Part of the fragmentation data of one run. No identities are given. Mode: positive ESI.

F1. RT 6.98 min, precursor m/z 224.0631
<mz_array>210.0058 207.0382 193.1021 177.9579 165.0182 149.0225 115.9953 109.0689</mz_array>
<intensity_array>0.685 0.820 0.622 1.000 0.604 0.802 0.622 0.622</intensity_array>

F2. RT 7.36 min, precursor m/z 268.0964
<mz_array>268.0969 213.1113 212.1073 185.1141 184.1124</mz_array>
<intensity_array>1.000 0.144 0.703 0.045 0.633</intensity_array>

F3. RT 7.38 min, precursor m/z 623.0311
<mz_array>623.0306 558.0153 541.0080 540.0055 477.9895 475.9935 455.9886 415.9720 413.9774 393.9697 351.9607 331.9544 323.1080 322.1047 289.9425</mz_array>
<intensity_array>0.549 0.185 0.066 0.537 0.200 0.140 0.105 0.060 0.062 0.126 0.052 0.072 0.218 1.000 0.040</intensity_array>

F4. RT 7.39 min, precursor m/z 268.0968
<mz_array>268.0971 213.1133 212.1070 185.1149 184.1115 156.0812</mz_array>
<intensity_array>1.000 0.089 0.582 0.137 0.647 0.056</intensity_array>

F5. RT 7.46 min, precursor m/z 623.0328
<mz_array>623.0311 559.0188 558.0162 541.0094 540.0056 477.9887 475.9921 457.9848 455.9870 415.9727 413.9756 393.9712 351.9601 331.9535 329.9563 291.9385 289.9423 287.9448</mz_array>
<intensity_array>1.000 0.041 0.346 0.108 0.912 0.388 0.215 0.059 0.204 0.127 0.118 0.202 0.083 0.104 0.045 0.047 0.060 0.044</intensity_array>

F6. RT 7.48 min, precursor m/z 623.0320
<mz_array>623.0317 558.0160 541.0090 540.0060 477.9893 475.9940 457.9825 455.9866 415.9735 413.9766 393.9707 353.9553 351.9592 331.9552 329.9577 290.9273 289.9445 287.9484</mz_array>
<intensity_array>0.953 0.360 0.117 1.000 0.378 0.225 0.074 0.207 0.129 0.152 0.212 0.054 0.084 0.132 0.052 0.050 0.059 0.052</intensity_array>

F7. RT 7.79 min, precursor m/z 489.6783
<mz_array>489.6825 444.3503 388.1082 354.1309 343.1187 342.1175 340.1085 336.1195 334.0968 333.1151 328.1011 319.0977 314.0824 305.0782 286.1104 269.0966 268.0967 233.0018</mz_array>
<intensity_array>0.197 0.061 0.096 0.074 0.133 1.000 0.056 0.073 0.158 0.471 0.361 0.066 0.089 0.069 0.174 0.129 0.402 0.056</intensity_array>

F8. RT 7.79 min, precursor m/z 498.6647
<mz_array>400.0775 390.0639 389.0714 388.0697 385.0688 360.0335 359.0308 343.0976 342.0967 341.0959 334.0613 328.0826 327.0811 313.1327 287.1085 286.1066 269.0993 268.0970</mz_array>
<intensity_array>0.043 0.100 0.073 0.195 0.046 0.120 0.043 0.146 0.271 0.098 0.095 0.083 0.048 0.063 0.060 0.478 0.143 1.000</intensity_array>

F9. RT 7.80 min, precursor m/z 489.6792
<mz_array>489.6752 446.3397 444.3482 388.1086 360.0727 343.1085 342.1156 336.1212 334.1098 333.2691 333.1112 328.0987 319.1001 305.0839 287.1137 286.1086 269.0982 268.0978</mz_array>
<intensity_array>0.081 0.088 0.062 0.159 0.069 0.076 1.000 0.108 0.139 0.073 0.350 0.302 0.114 0.066 0.085 0.211 0.127 0.398</intensity_array>

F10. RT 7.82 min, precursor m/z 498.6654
<mz_array>400.0807 390.0650 389.0741 388.0715 386.0649 385.0751 360.0332 348.0344 343.0995 342.0958 336.1160 334.0569 328.0783 313.1267 287.1087 286.1062 269.1010 268.0962</mz_array>
<intensity_array>0.066 0.198 0.079 0.262 0.065 0.130 0.144 0.076 0.101 0.186 0.174 0.116 0.069 0.116 0.143 0.415 0.129 1.000</intensity_array>

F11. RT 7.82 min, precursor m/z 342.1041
<mz_array>336.0485 335.0680 334.0618 320.0377 314.1331 313.1256 287.1052 286.1064 285.1029 269.1013 268.0957 241.1105 240.0954 213.1097 212.1044</mz_array>
<intensity_array>0.045 0.079 0.169 0.058 0.065 0.122 0.123 0.727 0.046 0.150 1.000 0.071 0.066 0.047 0.238</intensity_array>

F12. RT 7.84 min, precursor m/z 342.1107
<mz_array>339.1303 334.0610 331.0710 330.0269 316.0476 313.1311 290.0598 287.1094 286.1095 270.1009 269.0996 268.0974 213.1056 212.1099 207.0754 201.9964 165.1004 149.0565</mz_array>
<intensity_array>0.055 0.106 0.069 0.046 0.041 0.108 0.099 0.060 0.283 0.087 0.213 1.000 0.045 0.047 0.057 0.043 0.048 0.045</intensity_array>

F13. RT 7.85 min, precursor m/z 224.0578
<mz_array>213.1131 212.1006 207.0325 185.1257 178.9583 166.0212 164.0874 159.9946 155.9731 122.0984 121.1043 112.9634</mz_array>
<intensity_array>0.450 0.364 1.000 0.373 0.631 0.541 0.321 0.411 0.469 0.330 0.325 0.349</intensity_array>

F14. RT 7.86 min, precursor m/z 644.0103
<mz_array>644.0096 338.1250 337.1246 336.1207 334.1069 315.1487 314.1367 287.1133 286.1102 269.1001 268.0977 174.9713 158.9777 112.0780</mz_array>
<intensity_array>0.099 0.048 0.093 1.000 0.046 0.042 0.124 0.086 0.495 0.264 0.924 0.107 0.103 0.041</intensity_array>

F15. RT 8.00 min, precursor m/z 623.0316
<mz_array>623.0329 558.0158 541.0047 540.0071 477.9890 475.9949 457.9831 455.9872 415.9722 413.9765 395.9659 393.9709 353.9543 351.9603 331.9539 291.9387 289.9418 287.9466</mz_array>
<intensity_array>0.945 0.346 0.121 1.000 0.359 0.230 0.064 0.209 0.133 0.153 0.045 0.213 0.057 0.086 0.121 0.044 0.077 0.051</intensity_array>

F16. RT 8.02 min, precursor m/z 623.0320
<mz_array>623.0336 558.0181 541.0113 540.0080 478.9888 477.9900 475.9948 457.9844 455.9889 415.9730 413.9778 395.9677 393.9715 351.9605 331.9540 289.9430 287.9487 269.9369</mz_array>
<intensity_array>0.793 0.342 0.110 1.000 0.045 0.388 0.221 0.061 0.211 0.175 0.148 0.055 0.219 0.095 0.131 0.067 0.054 0.043</intensity_array>

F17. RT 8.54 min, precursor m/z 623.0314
<mz_array>623.0317 558.0154 541.0092 540.0051 477.9897 475.9946 457.9828 455.9871 415.9719 413.9769 395.9646 393.9702 373.9642 353.9556 351.9608 331.9540 291.9400 289.9442</mz_array>
<intensity_array>0.972 0.372 0.110 1.000 0.379 0.238 0.083 0.206 0.145 0.145 0.051 0.242 0.046 0.047 0.088 0.131 0.055 0.083</intensity_array>

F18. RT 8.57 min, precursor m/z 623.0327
<mz_array>623.0318 559.0192 558.0178 541.0091 540.0061 477.9895 475.9943 457.9850 455.9884 415.9729 413.9772 393.9709 353.9569 351.9611 331.9549 329.9565 289.9445 269.9371</mz_array>
<intensity_array>0.913 0.042 0.347 0.134 1.000 0.389 0.216 0.057 0.177 0.128 0.143 0.193 0.046 0.094 0.103 0.041 0.069 0.042</intensity_array>

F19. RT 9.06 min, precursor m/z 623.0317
<mz_array>623.0315 558.0168 541.0107 540.0059 478.9866 477.9891 475.9938 457.9831 455.9890 415.9728 413.9756 393.9710 353.9548 351.9594 331.9542 291.9375 290.9273 289.9439</mz_array>
<intensity_array>0.977 0.366 0.113 1.000 0.051 0.392 0.222 0.059 0.174 0.153 0.138 0.218 0.045 0.091 0.107 0.042 0.049 0.067</intensity_array>

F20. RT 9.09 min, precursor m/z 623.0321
<mz_array>623.0318 558.0165 541.0084 540.0061 477.9896 475.9941 457.9842 455.9872 415.9729 413.9768 393.9701 353.9557 351.9610 333.9496 331.9539 291.9377 289.9442 287.9474</mz_array>
<intensity_array>0.962 0.341 0.126 1.000 0.376 0.218 0.074 0.195 0.119 0.144 0.202 0.044 0.093 0.043 0.111 0.046 0.070 0.043</intensity_array>

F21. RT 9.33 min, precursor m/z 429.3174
<mz_array>429.3191 387.1968 382.2233 338.1373 329.1155 328.1437 267.0594 249.1604 182.1284 175.1531 173.0072 172.0136 171.0134 155.0187 153.0023 137.0694 137.0104 125.0737</mz_array>
<intensity_array>1.000 0.098 0.031 0.033 0.032 0.025 0.024 0.097 0.072 0.033 0.031 0.077 0.278 0.039 0.033 0.079 0.029 0.025</intensity_array>

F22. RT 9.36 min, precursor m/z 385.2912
<mz_array>385.2914 383.2381 338.2422 267.0441 238.1462 219.1032 184.1729 173.0137 135.0798 123.1161 121.0993 109.0987</mz_array>
<intensity_array>1.000 0.047 0.042 0.049 0.050 0.042 0.047 0.049 0.042 0.044 0.058 0.042</intensity_array>

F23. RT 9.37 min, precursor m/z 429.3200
<mz_array>429.3188 427.2349 387.1902 319.3022 249.1590 182.1269 173.0177 172.0151 171.0141 163.0844 163.0557 156.0151 155.0205 137.0707 136.1136 133.1055 109.0964 106.0800</mz_array>
<intensity_array>1.000 0.060 0.134 0.069 0.064 0.167 0.052 0.077 0.381 0.061 0.044 0.060 0.161 0.140 0.056 0.064 0.047 0.044</intensity_array>

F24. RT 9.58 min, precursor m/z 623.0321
<mz_array>623.0330 558.0177 541.0084 540.0071 478.9905 477.9895 475.9948 457.9845 455.9876 415.9730 413.9784 393.9711 353.9573 351.9617 331.9541 290.9286 289.9435 287.9499</mz_array>
<intensity_array>0.939 0.327 0.114 1.000 0.052 0.376 0.222 0.071 0.181 0.132 0.141 0.220 0.043 0.072 0.115 0.051 0.070 0.043</intensity_array>

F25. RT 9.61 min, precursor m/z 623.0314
<mz_array>623.0322 559.0212 558.0174 541.0099 540.0060 478.9836 477.9896 475.9937 457.9849 455.9883 415.9715 413.9767 393.9701 353.9557 351.9594 331.9558 289.9425 287.9473</mz_array>
<intensity_array>0.962 0.048 0.360 0.124 1.000 0.047 0.390 0.253 0.060 0.190 0.141 0.151 0.255 0.054 0.093 0.129 0.067 0.045</intensity_array>

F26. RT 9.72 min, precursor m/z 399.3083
<mz_array>399.3101 341.0502 338.2333 336.2252 335.2573 327.2426 309.2034 267.2731 263.1765 262.1624 260.1086 235.1031 197.1313 171.1143 164.1234 149.0277</mz_array>
<intensity_array>1.000 0.038 0.060 0.091 0.040 0.038 0.043 0.038 0.061 0.038 0.038 0.040 0.044 0.045 0.049 0.036</intensity_array>

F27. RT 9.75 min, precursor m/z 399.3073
<mz_array>399.3046 336.2305 291.1639 285.1013 263.1719 260.0540 248.0933 213.0497 177.1245 166.0884 137.0953 124.0738 113.0555</mz_array>
<intensity_array>1.000 0.090 0.039 0.041 0.052 0.037 0.042 0.036 0.041 0.041 0.057 0.034 0.040</intensity_array>

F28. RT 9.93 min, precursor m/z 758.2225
<mz_array>503.1078 429.0883 415.0415 361.0266 360.0313 359.0273 356.0615 355.0714 344.9806 301.0586 300.0651 299.0624 285.0130 281.0514 240.0962 239.0967 225.0425 167.0552</mz_array>
<intensity_array>0.089 0.128 0.180 0.093 0.174 0.485 0.075 0.318 0.115 0.101 0.134 1.000 0.081 0.133 0.134 0.333 0.272 0.350</intensity_array>

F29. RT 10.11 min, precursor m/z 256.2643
<mz_array>256.2639 239.1647 213.1246 212.1255 210.1166 209.0758 202.9759 194.1257 193.1413 182.1161 182.0848 174.0678 155.0693 154.0847 154.0615 122.1020 119.0845 107.0877</mz_array>
<intensity_array>1.000 0.055 0.084 0.261 0.165 0.044 0.040 0.041 0.078 0.046 0.043 0.041 0.115 0.058 0.040 0.045 0.040 0.051</intensity_array>

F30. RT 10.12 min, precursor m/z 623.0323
<mz_array>623.0310 558.0166 541.0085 540.0064 478.9888 477.9900 475.9928 457.9833 455.9882 415.9723 413.9759 395.9674 393.9705 351.9614 331.9541 311.9476 289.9441 287.9479</mz_array>
<intensity_array>0.939 0.335 0.112 1.000 0.045 0.393 0.262 0.065 0.216 0.140 0.155 0.051 0.248 0.088 0.129 0.046 0.077 0.045</intensity_array>

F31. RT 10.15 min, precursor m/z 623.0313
<mz_array>623.0315 558.0168 541.0090 540.0065 477.9895 475.9933 457.9832 455.9877 415.9713 413.9773 393.9703 373.9651 353.9557 351.9599 331.9543 291.9381 290.9292 289.9435</mz_array>
<intensity_array>0.930 0.350 0.112 1.000 0.369 0.228 0.063 0.199 0.124 0.137 0.215 0.040 0.047 0.098 0.121 0.042 0.041 0.051</intensity_array>

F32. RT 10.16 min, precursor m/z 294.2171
<mz_array>294.2167 256.2658 254.1355 250.1625 249.1603 248.1457 247.1474 237.1245 221.1635 217.0461 193.1307 191.1180 172.0908 138.0748 137.0713 136.0596 125.0684 121.1074</mz_array>
<intensity_array>0.535 0.068 0.088 0.141 1.000 0.071 0.259 0.114 0.512 0.077 0.166 0.107 0.067 0.069 0.302 0.069 0.397 0.071</intensity_array>

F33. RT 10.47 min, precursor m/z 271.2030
<mz_array>230.1407 227.1480 226.1431 226.1049 225.1588 212.1265 210.1116 207.1529 189.1123 183.1153 169.0846 168.1008 167.1190 154.0814 148.0910 140.1052 126.0924 101.0624</mz_array>
<intensity_array>0.099 0.082 0.316 0.050 1.000 0.093 0.107 0.303 0.074 0.047 0.126 0.459 0.208 0.049 0.052 0.152 0.149 0.050</intensity_array>

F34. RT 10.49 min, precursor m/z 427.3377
<mz_array>427.3375 425.2896 381.2427 380.1835 374.1299 283.2412 176.1373 171.0102 169.0660 124.1158 112.0764</mz_array>
<intensity_array>1.000 0.062 0.053 0.069 0.054 0.043 0.040 0.063 0.052 0.060 0.054</intensity_array>

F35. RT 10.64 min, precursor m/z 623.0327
<mz_array>623.0322 558.0170 541.0053 540.0057 478.9906 477.9898 475.9938 457.9830 455.9859 415.9727 413.9755 393.9720 351.9592 333.9505 331.9545 291.9384 289.9446 287.9491</mz_array>
<intensity_array>0.873 0.307 0.093 1.000 0.051 0.341 0.195 0.064 0.183 0.126 0.130 0.212 0.086 0.045 0.096 0.043 0.065 0.060</intensity_array>

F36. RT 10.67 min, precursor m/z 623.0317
<mz_array>623.0329 558.0169 541.0079 540.0062 477.9901 475.9938 457.9818 455.9872 415.9732 413.9754 393.9708 353.9568 352.9427 351.9607 331.9556 291.9419 289.9446 287.9459</mz_array>
<intensity_array>0.907 0.292 0.121 1.000 0.412 0.257 0.052 0.194 0.151 0.132 0.214 0.055 0.052 0.090 0.118 0.054 0.074 0.052</intensity_array>

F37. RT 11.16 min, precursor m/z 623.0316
<mz_array>623.0319 558.0155 541.0090 540.0083 477.9919 475.9962 457.9852 455.9876 415.9768 413.9773 393.9706 373.9617 351.9573 333.9505 331.9553 291.9381 289.9452 269.9359</mz_array>
<intensity_array>0.879 0.302 0.142 1.000 0.406 0.244 0.080 0.193 0.142 0.152 0.252 0.054 0.083 0.060 0.131 0.052 0.080 0.061</intensity_array>

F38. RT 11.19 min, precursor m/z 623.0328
<mz_array>623.0297 558.0167 541.0106 540.0062 477.9893 475.9925 455.9865 415.9702 413.9802 393.9689 351.9589 349.9629 333.9498 331.9532 329.9576 290.9274 289.9417 269.9386</mz_array>
<intensity_array>0.669 0.413 0.070 1.000 0.285 0.264 0.186 0.189 0.142 0.212 0.115 0.047 0.054 0.101 0.048 0.049 0.086 0.056</intensity_array>

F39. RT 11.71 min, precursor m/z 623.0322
<mz_array>623.0305 558.0164 541.0072 540.0054 479.0005 477.9870 475.9936 457.9829 455.9878 415.9698 413.9763 393.9713 373.9651 351.9653 331.9551 290.9279 289.9415 269.9390</mz_array>
<intensity_array>1.000 0.280 0.096 0.960 0.075 0.499 0.320 0.096 0.279 0.117 0.185 0.250 0.074 0.103 0.181 0.074 0.193 0.065</intensity_array>

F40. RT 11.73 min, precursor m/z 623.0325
<mz_array>623.0326 558.0178 541.0104 540.0084 478.9980 477.9918 477.0000 475.9981 457.9879 455.9917 415.9754 413.9768 393.9714 351.9576 349.9626 331.9560 290.9301 289.9433</mz_array>
<intensity_array>0.823 0.342 0.079 1.000 0.048 0.373 0.051 0.210 0.071 0.188 0.180 0.210 0.248 0.086 0.073 0.128 0.074 0.067</intensity_array>

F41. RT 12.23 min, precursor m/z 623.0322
<mz_array>623.0344 558.0225 541.0116 540.0027 477.9875 475.9934 457.9823 455.9879 415.9701 413.9736 411.9867 395.9707 393.9700 373.9671 353.9554 351.9595 289.9414 274.9277</mz_array>
<intensity_array>1.000 0.371 0.146 0.874 0.536 0.342 0.103 0.234 0.175 0.321 0.093 0.119 0.477 0.122 0.142 0.157 0.122 0.091</intensity_array>

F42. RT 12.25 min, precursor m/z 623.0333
<mz_array>623.0309 558.0214 541.0092 540.0079 478.9808 477.9918 475.9941 455.9916 415.9756 413.9745 395.9642 393.9695 351.9641 349.9718 333.9435 331.9585 309.9472 287.9421</mz_array>
<intensity_array>0.672 0.317 0.120 1.000 0.116 0.426 0.304 0.273 0.084 0.165 0.096 0.307 0.098 0.090 0.076 0.117 0.093 0.088</intensity_array>

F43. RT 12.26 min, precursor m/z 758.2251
<mz_array>504.1189 503.1091 430.0854 429.0898 415.0349 360.0307 359.0281 355.0701 344.9756 300.0629 299.0634 281.0486 239.0950 226.0434 225.0429 221.0818 167.0564 149.0463</mz_array>
<intensity_array>0.110 0.094 0.117 0.259 0.211 0.124 0.469 0.260 0.173 0.319 1.000 0.180 0.572 0.102 0.304 0.094 0.553 0.193</intensity_array>

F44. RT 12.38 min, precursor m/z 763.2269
<mz_array>429.0927 417.0318 416.0359 362.0351 361.0294 360.0337 359.0323 357.0724 355.0684 301.0565 300.0612 299.0617 241.0953 240.0986 239.0972 225.0415 168.0562 167.0562</mz_array>
<intensity_array>0.275 0.197 0.234 0.290 0.499 0.322 0.464 0.240 0.263 0.611 0.555 1.000 0.319 0.286 0.616 0.388 0.344 0.612</intensity_array>

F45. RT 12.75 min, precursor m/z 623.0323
<mz_array>623.0344 558.0137 541.0077 540.0082 478.9953 477.9882 475.9979 455.9869 415.9753 393.9683 373.9603 354.9420 353.9564 351.9516 331.9530 289.9398 274.9300 125.9924</mz_array>
<intensity_array>0.724 0.374 0.075 1.000 0.077 0.261 0.194 0.263 0.155 0.129 0.099 0.073 0.169 0.127 0.090 0.084 0.070 0.120</intensity_array>

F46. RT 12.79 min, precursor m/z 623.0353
<mz_array>623.0329 559.0195 558.0231 541.0145 540.0095 479.0027 477.9907 475.9958 457.9755 455.9939 415.9792 393.9721 331.9474 329.9663 291.9396 290.0111 274.9335 245.9406</mz_array>
<intensity_array>1.000 0.150 0.247 0.128 0.864 0.114 0.527 0.420 0.090 0.212 0.200 0.341 0.106 0.108 0.145 0.098 0.151 0.097</intensity_array>

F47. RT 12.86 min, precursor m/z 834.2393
<mz_array>430.0911 418.9925 416.0344 415.0392 373.0794 360.0238 359.0267 357.0695 356.0691 355.0721 344.9742 301.0600 299.0622 241.0888 239.0966 225.0415 221.0824 167.0577</mz_array>
<intensity_array>0.181 0.133 0.173 0.462 0.137 0.160 0.259 0.406 0.256 0.918 0.157 0.149 0.803 0.177 1.000 0.366 0.132 0.378</intensity_array>

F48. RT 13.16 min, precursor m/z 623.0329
<mz_array>623.0319 558.0172 541.0067 540.0057 477.9886 475.9944 457.9799 455.9854 415.9725 413.9747 395.9624 393.9703 353.9549 351.9591 331.9539 329.9585 290.9269 289.9428</mz_array>
<intensity_array>1.000 0.367 0.124 0.992 0.413 0.213 0.056 0.183 0.126 0.167 0.047 0.182 0.058 0.090 0.108 0.045 0.050 0.090</intensity_array>

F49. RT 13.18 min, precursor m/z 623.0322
<mz_array>623.0323 559.0207 558.0175 541.0120 540.0063 477.9893 475.9956 457.9886 455.9874 415.9733 413.9800 395.9654 393.9710 353.9586 351.9619 331.9539 291.9398 289.9431</mz_array>
<intensity_array>1.000 0.041 0.349 0.125 0.954 0.342 0.207 0.059 0.177 0.131 0.121 0.049 0.199 0.055 0.077 0.104 0.040 0.059</intensity_array>

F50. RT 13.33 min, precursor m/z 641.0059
<mz_array>622.0329 617.2405 603.0313 602.0186 577.4500 571.1883 526.7334 489.8168 485.7880 413.1862 384.3506 313.1498 199.1425 183.1107 141.0861 136.0747 129.1043 96.0408</mz_array>
<intensity_array>0.285 0.120 0.176 1.000 0.152 0.126 0.134 0.120 0.138 0.115 0.123 0.134 0.116 0.123 0.138 0.118 0.212 0.134</intensity_array>

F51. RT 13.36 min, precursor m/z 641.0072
<mz_array>622.0286 618.9991 604.0189 603.0217 602.0173 570.4655 562.9376 509.4284 499.2183 499.1736 497.2181 464.9043 394.1821 271.1135 208.9611 182.0749 171.0576 143.1113</mz_array>
<intensity_array>0.175 0.148 0.177 0.408 1.000 0.173 0.179 0.144 0.154 0.146 0.194 0.140 0.144 0.142 0.162 0.156 0.154 0.238</intensity_array>

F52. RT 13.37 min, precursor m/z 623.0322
<mz_array>623.0349 558.0188 541.0099 540.0075 478.9881 477.9906 475.9951 457.9849 455.9876 415.9737 413.9780 395.9660 393.9713 353.9564 351.9605 331.9539 289.9415 287.9462</mz_array>
<intensity_array>0.942 0.347 0.122 1.000 0.046 0.376 0.205 0.063 0.214 0.136 0.136 0.045 0.222 0.047 0.075 0.114 0.062 0.047</intensity_array>

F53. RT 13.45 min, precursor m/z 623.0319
<mz_array>623.0339 558.0169 541.0088 540.0071 478.9915 477.9896 475.9940 457.9843 455.9882 415.9726 413.9785 395.9669 393.9705 353.9552 351.9601 331.9542 289.9438 269.9382</mz_array>
<intensity_array>1.000 0.314 0.122 0.953 0.048 0.348 0.228 0.060 0.185 0.126 0.135 0.043 0.222 0.048 0.093 0.100 0.066 0.050</intensity_array>

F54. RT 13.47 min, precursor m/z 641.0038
<mz_array>622.0363 603.0283 602.0225 583.0330 549.3948 502.3461 492.8308 428.8934 420.3111 323.6915 248.1177 243.0623 189.0802 171.0643</mz_array>
<intensity_array>0.168 0.374 1.000 0.085 0.089 0.102 0.091 0.100 0.093 0.114 0.099 0.091 0.085 0.173</intensity_array>

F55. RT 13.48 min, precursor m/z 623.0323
<mz_array>623.0320 559.0206 558.0153 541.0087 540.0057 477.9898 475.9940 457.9827 455.9868 415.9715 413.9763 395.9674 393.9705 351.9604 333.9484 331.9524 289.9425 269.9373</mz_array>
<intensity_array>0.992 0.047 0.325 0.134 1.000 0.405 0.256 0.062 0.223 0.155 0.149 0.050 0.229 0.089 0.044 0.107 0.065 0.047</intensity_array>

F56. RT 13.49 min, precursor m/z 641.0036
<mz_array>641.0046 622.0460 621.4504 605.1360 603.0269 602.0251 596.7520 582.0261 563.0444 540.0256 517.9914 474.1002 455.9933 415.2424 213.0317 138.0574 112.0480</mz_array>
<intensity_array>0.285 0.159 0.077 0.087 0.186 1.000 0.086 0.096 0.078 0.098 0.095 0.086 0.154 0.090 0.099 0.091 0.119</intensity_array>

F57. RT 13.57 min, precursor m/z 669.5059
<mz_array>658.0870 623.0430 622.0279 603.0324 602.0277 540.0075 458.7791 405.0262 213.0220 160.1198 152.0579 134.0430 100.0423</mz_array>
<intensity_array>0.045 0.122 1.000 0.064 0.228 0.140 0.047 0.051 0.045 0.058 0.087 0.066 0.061</intensity_array>

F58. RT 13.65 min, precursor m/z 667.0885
<mz_array>623.0272 622.0271 603.0402 602.0285 589.7996 582.0036 558.0193 552.2656 547.8908 539.9930 518.0065 306.0515 289.9594 201.0069 152.0547 140.0908 138.0525 112.0512</mz_array>
<intensity_array>0.145 1.000 0.053 0.160 0.051 0.063 0.108 0.050 0.077 0.093 0.052 0.057 0.053 0.057 0.057 0.061 0.090 0.174</intensity_array>

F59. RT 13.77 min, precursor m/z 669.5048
<mz_array>623.0211 622.0300 602.0203 541.2778 540.0107 527.1456 455.9746 306.0515 285.9500 242.0775 181.0779 161.1285 152.0568 150.0995 128.0713 127.0351 125.9910 112.0520</mz_array>
<intensity_array>0.153 1.000 0.215 0.057 0.091 0.056 0.082 0.060 0.076 0.058 0.056 0.061 0.269 0.055 0.057 0.055 0.114 0.117</intensity_array>

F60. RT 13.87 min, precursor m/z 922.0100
<mz_array>922.0102 703.1012 699.3056 644.0075 622.0186 511.6081 508.8496 301.1421 237.1275 211.1372 101.0195</mz_array>
<intensity_array>1.000 0.058 0.065 0.096 0.100 0.068 0.057 0.103 0.062 0.055 0.061</intensity_array>

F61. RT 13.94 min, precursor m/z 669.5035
<mz_array>623.0302 622.0378 603.0067 602.0232 569.9442 540.0048 457.9204 415.9750 371.9766 331.9495 329.1822 312.9474 237.1249 165.0602 140.0695 112.0482 110.0698 98.0930</mz_array>
<intensity_array>0.188 1.000 0.079 0.150 0.060 0.140 0.057 0.057 0.072 0.061 0.063 0.084 0.059 0.055 0.055 0.139 0.057 0.054</intensity_array>

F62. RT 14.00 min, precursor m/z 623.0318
<mz_array>623.0311 558.0161 541.0085 540.0060 478.9884 477.9893 475.9929 457.9838 455.9871 415.9723 413.9774 393.9702 353.9556 351.9612 331.9548 291.9398 289.9428 269.9363</mz_array>
<intensity_array>0.961 0.322 0.121 1.000 0.049 0.376 0.240 0.067 0.208 0.133 0.141 0.232 0.048 0.081 0.115 0.049 0.059 0.043</intensity_array>

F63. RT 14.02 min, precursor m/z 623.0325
<mz_array>623.0292 559.0162 558.0154 541.0082 540.0043 477.9887 475.9940 457.9815 455.9872 415.9714 413.9767 395.9678 393.9713 373.9626 351.9602 331.9550 289.9437 269.9371</mz_array>
<intensity_array>1.000 0.045 0.341 0.117 0.983 0.401 0.241 0.064 0.214 0.137 0.146 0.043 0.218 0.048 0.094 0.107 0.078 0.047</intensity_array>

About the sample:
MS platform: maXis
Extract: methanol (100%)
Run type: standard
Study: C.acnes and S.aureus BHI coculture
Tags: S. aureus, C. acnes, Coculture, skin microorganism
